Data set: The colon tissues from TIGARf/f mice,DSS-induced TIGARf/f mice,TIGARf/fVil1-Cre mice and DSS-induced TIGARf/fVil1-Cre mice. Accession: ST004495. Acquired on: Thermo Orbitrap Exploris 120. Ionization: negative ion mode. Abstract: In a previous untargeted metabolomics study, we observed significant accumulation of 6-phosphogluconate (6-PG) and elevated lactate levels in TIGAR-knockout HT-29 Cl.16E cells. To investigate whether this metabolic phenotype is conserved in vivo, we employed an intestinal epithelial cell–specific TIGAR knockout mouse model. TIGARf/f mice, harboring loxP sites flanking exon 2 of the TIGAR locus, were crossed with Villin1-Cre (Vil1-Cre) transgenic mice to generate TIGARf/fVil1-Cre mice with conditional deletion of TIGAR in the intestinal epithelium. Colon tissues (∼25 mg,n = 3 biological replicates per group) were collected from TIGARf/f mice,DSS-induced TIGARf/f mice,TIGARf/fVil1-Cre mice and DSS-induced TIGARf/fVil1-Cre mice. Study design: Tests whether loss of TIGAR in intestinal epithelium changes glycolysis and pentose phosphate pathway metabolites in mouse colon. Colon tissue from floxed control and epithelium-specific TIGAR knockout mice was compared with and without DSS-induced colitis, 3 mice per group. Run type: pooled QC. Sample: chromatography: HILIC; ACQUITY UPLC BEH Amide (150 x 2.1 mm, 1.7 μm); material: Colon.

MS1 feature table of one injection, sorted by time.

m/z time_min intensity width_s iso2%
203.0461 1.60 1.5e5 10 -
331.0256 1.60 1.0e5 6 -
153.9816 1.61 8.0e5 5 -
353.2303 1.61 1.8e5 7 -
206.0108 1.62 2.4e5 7 -
255.0524 1.62 1.5e5 6 -
124.0074 1.62 1.1e5 12 -
241.1809 1.63 3.6e5 9 -
453.3007 1.63 3.0e5 6 -
269.1313 1.63 2.3e5 2 -
187.0513 1.63 2.1e5 7 -
469.0290 1.63 1.7e5 24 -
557.4576 1.63 1.1e5 11 -
211.0360 1.64 1.1e6 6 -
204.0778 1.64 2.2e5 12 -
185.0356 1.64 2.1e5 8 -
315.2542 1.64 1.5e5 7 -
307.0936 1.65 1.1e6 4 -
246.0408 1.65 2.0e5 7 -
188.0352 1.65 1.7e5 27 -
431.1070 1.65 1.2e5 4 -
221.1547 1.66 1.1e6 3 -
378.1529 1.66 5.9e5 3 -
457.1822 1.66 3.6e5 3 -
220.1467 1.66 2.4e5 3 -
351.1331 1.66 1.1e5 2 -
351.2171 1.67 4.4e5 4 -
333.2072 1.67 2.9e5 6 -
121.9441 1.67 1.7e5 55 -
320.9970 1.67 1.1e5 31 -
242.9851 1.67 1.0e5 66 -
336.0838 1.68 8.1e5 8 -
407.2564 1.68 3.9e5 7 -
146.0346 1.68 1.8e5 6 -
121.0157 1.68 1.5e5 9 -
165.0921 1.68 1.1e5 4 -
290.0909 1.68 1.0e5 6 -
239.1653 1.69 4.7e5 6 -
373.1013 1.69 3.9e5 5 -
299.2592 1.69 2.9e5 3 -
